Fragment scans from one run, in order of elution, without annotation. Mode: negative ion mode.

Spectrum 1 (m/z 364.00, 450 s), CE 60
productMz <- c(66.05, 77.41, 77.42, 78.96, 92.93, 93.67, 93.68, 101.71, 102.96, 105.90, 105.92, 115.62, 115.64, 115.66, 146.34, 146.36, 146.38, 158.98, 164.93, 297.15, 307.12, 349.17, 364.22)
intensity <- c(8, 7, 10, 8, 17, 11, 8, 9, 10, 15, 8, 11, 14, 11, 8, 14, 9, 23, 9, 23, 100, 59, 28)

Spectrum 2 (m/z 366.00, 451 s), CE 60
productMz <- c(66.05, 77.42, 78.96, 92.93, 93.66, 93.67, 93.69, 94.93, 100.00, 102.96, 105.90, 105.91, 115.63, 115.65, 115.65, 115.67, 146.35, 146.36, 146.38, 160.84, 162.84, 297.15, 307.12, 308.12, 349.17, 364.22, 366.24)
intensity <- c(8, 8, 15, 16, 8, 10, 8, 8, 8, 14, 9, 13, 10, 14, 8, 8, 9, 14, 8, 8, 7, 25, 100, 10, 58, 22, 19)

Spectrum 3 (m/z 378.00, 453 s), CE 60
productMz <- c(66.05, 77.41, 77.42, 77.43, 78.96, 86.53, 93.66, 93.67, 93.69, 101.73, 101.76, 104.95, 105.91, 108.03, 115.63, 115.65, 115.67, 146.34, 146.37, 146.39, 168.99, 174.96, 191.18, 205.01, 311.17, 374.70, 378.24)
intensity <- c(8, 10, 12, 10, 7, 8, 11, 14, 11, 11, 10, 10, 17, 8, 11, 19, 13, 10, 17, 9, 19, 100, 8, 9, 56, 10, 15)

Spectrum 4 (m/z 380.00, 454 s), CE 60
productMz <- c(66.05, 77.40, 77.41, 77.42, 93.67, 93.68, 100.00, 101.72, 101.75, 105.91, 105.92, 115.62, 115.64, 115.65, 115.66, 146.36, 146.37, 146.39, 174.96, 205.01, 244.96, 311.17, 312.17, 374.68, 378.24)
intensity <- c(8, 9, 11, 9, 11, 9, 9, 9, 8, 14, 8, 11, 15, 9, 11, 14, 8, 8, 100, 24, 18, 58, 9, 9, 16)

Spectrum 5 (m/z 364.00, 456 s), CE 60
productMz <- c(66.05, 77.40, 77.41, 77.42, 78.96, 92.93, 93.65, 93.67, 93.68, 101.72, 101.75, 102.96, 105.88, 105.90, 115.62, 115.64, 115.66, 146.32, 146.35, 146.38, 158.98, 297.15, 307.12, 349.17, 364.23)
intensity <- c(8, 10, 11, 12, 9, 15, 10, 13, 10, 10, 8, 12, 9, 16, 11, 18, 12, 9, 18, 10, 22, 25, 100, 55, 26)

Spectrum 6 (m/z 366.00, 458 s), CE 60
productMz <- c(77.40, 77.41, 77.43, 78.96, 92.93, 93.66, 93.67, 93.68, 94.93, 101.72, 101.74, 102.96, 105.91, 115.62, 115.64, 115.66, 146.36, 146.39, 160.84, 191.17, 297.15, 307.12, 308.12, 349.17, 364.22, 366.24)
intensity <- c(12, 11, 10, 14, 16, 11, 13, 10, 10, 10, 10, 15, 19, 14, 18, 13, 17, 10, 9, 9, 19, 100, 8, 61, 21, 16)

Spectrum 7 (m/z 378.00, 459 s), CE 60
productMz <- c(66.05, 77.40, 77.41, 77.42, 86.53, 93.66, 93.67, 93.68, 100.00, 101.72, 101.73, 101.75, 104.95, 105.90, 105.92, 115.61, 115.64, 115.66, 146.33, 146.35, 146.38, 168.99, 174.96, 191.16, 205.01, 311.17, 374.68, 378.24)
intensity <- c(8, 11, 13, 12, 7, 11, 16, 13, 8, 12, 9, 11, 9, 18, 10, 11, 19, 14, 9, 20, 12, 19, 100, 9, 13, 64, 10, 17)

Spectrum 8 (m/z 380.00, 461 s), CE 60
productMz <- c(66.05, 77.41, 77.42, 77.42, 93.67, 93.67, 93.68, 93.69, 105.91, 105.92, 105.93, 108.03, 115.64, 115.65, 115.65, 115.67, 146.37, 146.38, 174.96, 205.01, 242.94, 244.96, 311.17, 312.17, 374.69, 378.24)
intensity <- c(8, 7, 7, 7, 6, 9, 7, 7, 11, 7, 7, 7, 7, 11, 9, 9, 11, 8, 100, 20, 6, 14, 61, 9, 7, 15)

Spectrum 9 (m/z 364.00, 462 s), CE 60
productMz <- c(66.05, 77.41, 77.43, 78.96, 92.93, 93.66, 93.68, 93.69, 101.74, 101.76, 102.96, 105.91, 108.03, 115.63, 115.65, 115.68, 146.34, 146.38, 158.98, 164.93, 297.15, 307.12, 349.17, 364.22)
intensity <- c(9, 11, 10, 8, 17, 10, 12, 9, 9, 9, 12, 14, 8, 10, 14, 10, 9, 14, 25, 11, 26, 100, 64, 24)

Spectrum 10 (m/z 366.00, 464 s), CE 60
productMz <- c(77.42, 77.43, 77.44, 78.96, 92.93, 93.68, 93.69, 101.75, 101.77, 102.96, 105.90, 105.92, 115.64, 115.66, 115.68, 146.38, 162.84, 297.15, 307.12, 308.12, 309.12, 349.17, 364.22, 366.24)
intensity <- c(8, 10, 10, 13, 14, 9, 11, 8, 8, 14, 9, 15, 11, 16, 11, 15, 9, 22, 100, 11, 9, 58, 26, 22)

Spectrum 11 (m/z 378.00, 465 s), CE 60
productMz <- c(66.05, 77.42, 77.43, 78.96, 93.67, 93.69, 100.00, 101.73, 101.75, 104.95, 105.90, 105.91, 108.03, 115.62, 115.64, 115.65, 115.67, 146.33, 146.35, 146.36, 146.39, 168.99, 174.96, 205.01, 311.17, 374.68, 378.24)
intensity <- c(9, 10, 9, 9, 12, 9, 8, 10, 9, 10, 11, 16, 9, 9, 11, 17, 10, 10, 10, 15, 10, 20, 100, 11, 76, 9, 16)

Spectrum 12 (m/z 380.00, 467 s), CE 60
productMz <- c(77.41, 77.42, 77.43, 78.96, 86.53, 93.66, 93.67, 93.69, 100.00, 101.73, 101.76, 105.89, 105.91, 105.93, 115.63, 115.65, 115.67, 146.34, 146.37, 146.40, 174.96, 191.17, 205.01, 244.96, 311.17, 312.17, 374.70, 378.24)
intensity <- c(10, 13, 13, 9, 9, 10, 14, 12, 8, 12, 12, 9, 19, 9, 11, 20, 16, 10, 20, 12, 100, 8, 20, 19, 61, 11, 9, 16)

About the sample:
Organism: Homo sapiens
Instrument: Thermo Scientific LTQ Orbitrap XL
Study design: Targeted metabolomics of serum from sepsis patients with direct (pulmonary) or indirect (extrapulmonary) ARDS and healthy non-ARDS controls. The study asks which metabolites and pathways distinguish ARDS from controls and direct from indirect ARDS.
Sample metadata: method: S1P LC-MS/MS; clinical group: sepsis-induced direct ARDS; material: serum; factor: pARDS
Study: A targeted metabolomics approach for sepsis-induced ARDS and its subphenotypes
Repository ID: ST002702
